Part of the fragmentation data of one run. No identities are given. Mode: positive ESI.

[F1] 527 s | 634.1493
dominant (> 60 %): 634.1489
major (25–60 %): 223.0609, 225.0575, 301.0585, 356.0698, 357.0669, 358.0682
minor (5–25 %): 224.0658, 226.0561, 227.0428, 283.0521, 284.0483, 285.0077, 286.0069, 287.0055, 288.0129, 299.0583, 300.0600, 302.0602, 355.0643, 359.0684, 361.0278, 362.0320, 373.1000, 374.0941, 631.4430, 631.4877, 632.4113

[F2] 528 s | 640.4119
dominant (> 60 %): 640.4097
minor (5–25 %): 87.0456
trace (≤ 5 %): 203.1280, 417.2416, 617.4045, 617.9121

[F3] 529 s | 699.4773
dominant (> 60 %): 699.4789
trace (≤ 5 %): 117.0916, 175.1353, 291.2141, 313.2027, 355.0631, 505.3394, 545.3640

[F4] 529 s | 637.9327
dominant (> 60 %): 87.0456, 635.1583
major (25–60 %): 617.4057, 617.9082, 636.1379
minor (5–25 %): 203.1257

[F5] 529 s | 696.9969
dominant (> 60 %): 117.0916
major (25–60 %): 115.0770, 175.1307, 233.1732, 563.3688, 621.4215, 693.4513, 695.4608

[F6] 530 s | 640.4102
dominant (> 60 %): 640.4102
minor (5–25 %): 87.0460, 617.9161
trace (≤ 5 %): 617.4054, 618.4081, 637.4352

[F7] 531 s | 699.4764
dominant (> 60 %): 699.4780
minor (5–25 %): 117.0920
trace (≤ 5 %): 157.1053, 175.1319, 233.1718, 447.2833, 479.2551, 563.3812, 679.4560, 697.4424

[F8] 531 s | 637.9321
dominant (> 60 %): 87.0455
major (25–60 %): 309.2776, 617.4004
minor (5–25 %): 200.1207, 203.1299, 475.2866, 635.4368, 636.1537

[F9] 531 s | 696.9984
dominant (> 60 %): 117.0916
major (25–60 %): 175.1331, 233.1746, 447.2939

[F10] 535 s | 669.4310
dominant (> 60 %): 669.4316
minor (5–25 %): 87.0453, 646.4213
trace (≤ 5 %): 203.1258, 341.1971, 646.9307, 647.4329, 667.4030

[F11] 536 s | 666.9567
dominant (> 60 %): 87.0457
major (25–60 %): 646.4296, 647.4365, 663.4471
minor (5–25 %): 203.1287, 261.1692, 417.2473, 646.9248, 664.4422, 665.4269

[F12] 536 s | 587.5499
dominant (> 60 %): 587.5487
trace (≤ 5 %): 299.1391, 519.2616, 565.3839

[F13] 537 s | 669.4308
dominant (> 60 %): 669.4315
minor (5–25 %): 87.0451, 203.1277
trace (≤ 5 %): 646.4255, 646.9332, 647.3982, 667.1000

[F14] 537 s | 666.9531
dominant (> 60 %): 87.0447, 646.4348
major (25–60 %): 646.9302, 664.4313
minor (5–25 %): 203.1258, 663.4445, 665.4319

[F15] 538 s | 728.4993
dominant (> 60 %): 728.4986
minor (5–25 %): 117.0905, 725.4988, 725.8373, 726.1730, 726.5048, 726.8365
trace (≤ 5 %): 175.1343, 233.1748, 505.3315, 725.1588, 725.4196

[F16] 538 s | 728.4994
dominant (> 60 %): 728.4991
major (25–60 %): 725.4991, 725.8326
minor (5–25 %): 175.1331, 726.1670, 726.5095
trace (≤ 5 %): 87.0459, 99.0820, 117.0923, 233.1745, 447.2866, 505.3438, 563.3766, 726.0363, 726.8398

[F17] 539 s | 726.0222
dominant (> 60 %): 117.0900, 175.1305, 447.2948, 679.4483
major (25–60 %): 115.0744, 157.1010, 233.1729, 380.2464, 389.2492, 438.2877

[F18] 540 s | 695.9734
dominant (> 60 %): 87.0452
major (25–60 %): 675.4518
minor (5–25 %): 200.1237, 203.1251, 417.2408, 692.4637

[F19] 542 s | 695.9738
dominant (> 60 %): 87.0456
major (25–60 %): 675.9504
minor (5–25 %): 99.0823, 203.1274, 675.4530, 676.4576, 693.4633

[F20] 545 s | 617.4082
dominant (> 60 %): 617.4106
major (25–60 %): 540.0073
minor (5–25 %): 157.1204, 240.9207, 475.9965, 477.9908, 479.2460, 522.7615, 558.0165, 594.4059, 594.9061, 615.5834

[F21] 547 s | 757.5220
dominant (> 60 %): 757.5185
trace (≤ 5 %): 117.0909, 186.1235, 233.1683, 389.2513, 447.2903, 479.2542, 505.3329, 621.4252, 755.5041

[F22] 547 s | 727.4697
dominant (> 60 %): 727.4716
minor (5–25 %): 87.0450, 725.4958, 725.8346
trace (≤ 5 %): 81.0320, 117.0898, 200.1218, 203.1252, 704.4684, 705.4635, 725.0272

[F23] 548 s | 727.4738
dominant (> 60 %): 727.4722
minor (5–25 %): 87.0452, 725.4991, 725.8331
trace (≤ 5 %): 88.0493, 101.0979, 117.0905, 145.0864, 200.1240, 203.1280, 226.9509, 261.1683, 341.1916, 704.4630, 704.9738, 705.4755

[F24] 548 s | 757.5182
dominant (> 60 %): 757.5189
trace (≤ 5 %): 117.0908, 157.1043, 175.1301, 186.1217, 233.1727, 389.2609, 621.4268, 727.4670, 737.5060

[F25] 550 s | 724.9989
dominant (> 60 %): 87.0456
major (25–60 %): 203.1272, 704.4647, 704.9696
minor (5–25 %): 200.1203, 467.3068

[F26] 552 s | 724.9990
dominant (> 60 %): 87.0448
major (25–60 %): 704.4768, 704.9793
minor (5–25 %): 261.1653, 342.2143, 457.2734

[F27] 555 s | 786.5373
dominant (> 60 %): 786.5405
minor (5–25 %): 117.0914, 783.8724
trace (≤ 5 %): 99.0818, 157.1031, 175.1341, 184.8863, 186.1244, 215.1467, 244.1680, 291.2162, 389.2526, 447.2909, 505.3359, 563.3797, 621.4177, 737.5076, 756.4865, 783.2045

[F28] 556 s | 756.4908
dominant (> 60 %): 756.4947
minor (5–25 %): 87.0448
trace (≤ 5 %): 203.1293, 261.1677, 417.2454, 733.4789, 733.9961

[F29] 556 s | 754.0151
dominant (> 60 %): 87.0457
minor (5–25 %): 107.9682, 203.1250

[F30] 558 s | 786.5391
dominant (> 60 %): 786.5399
trace (≤ 5 %): 99.0835, 117.0909, 175.1317, 186.1199, 226.9541, 389.2525, 447.2918, 563.3711, 621.4282, 679.4730, 756.9953, 783.5499, 783.8735

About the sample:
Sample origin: Mus musculus
MS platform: maXis
Study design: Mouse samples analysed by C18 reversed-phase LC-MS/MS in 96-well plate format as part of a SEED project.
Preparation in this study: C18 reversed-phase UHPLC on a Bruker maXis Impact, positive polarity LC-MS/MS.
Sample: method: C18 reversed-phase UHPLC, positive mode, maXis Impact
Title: SEED - select analysis files
Keywords: SEED
